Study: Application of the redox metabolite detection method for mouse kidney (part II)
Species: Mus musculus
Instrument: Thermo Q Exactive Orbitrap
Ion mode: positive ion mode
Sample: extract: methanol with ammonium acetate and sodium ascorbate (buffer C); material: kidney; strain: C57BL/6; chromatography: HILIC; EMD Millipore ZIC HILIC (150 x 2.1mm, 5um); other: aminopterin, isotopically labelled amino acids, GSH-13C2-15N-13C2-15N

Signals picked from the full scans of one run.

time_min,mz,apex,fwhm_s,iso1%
19.67,698.766,1.6e5,43,-
19.67,742.757,1.6e5,40,-
19.67,729.794,1.5e5,34,-
19.67,886.767,1.4e5,37,-
19.67,316.188,1.3e5,54,-
19.67,561.829,1.3e5,39,-
19.67,605.792,1.2e5,37,-
19.67,667.793,1.2e5,37,-
19.67,466.841,1.2e5,37,-
19.67,550.837,1.1e5,37,-
19.67,917.768,1.1e5,37,-
19.67,897.758,1.1e5,33,-
19.67,398.885,1.1e5,48,-
19.67,824.767,1.0e5,31,-
19.67,950.740,1.0e5,37,-
19.67,157.083,1.0e5,33,-
19.67,835.758,9.9e4,27,-
19.67,895.786,9.7e4,36,-
19.67,919.740,8.1e4,31,-
19.67,970.748,8.1e4,27,-
19.67,497.856,7.9e4,30,-
19.67,877.748,7.8e4,34,-
19.67,590.856,7.6e4,36,-
19.67,342.886,7.3e4,45,-
19.67,477.847,6.9e4,25,-
19.67,128.914,6.2e4,33,-
19.67,697.322,6.1e4,21,63
19.67,865.286,5.6e4,27,-
19.67,128.992,5.3e4,21,-
19.67,803.285,5.3e4,16,-
19.69,358.892,3.0e5,49,-
19.69,128.958,2.2e5,31,-
19.69,603.820,1.5e5,39,-
19.69,314.902,1.4e5,48,-
19.69,656.802,1.4e5,36,-
19.69,212.033,1.2e5,30,-
19.69,435.855,1.2e5,31,-
19.69,815.748,9.0e4,34,-
19.69,700.768,8.6e4,46,-
19.69,870.704,8.0e4,45,-
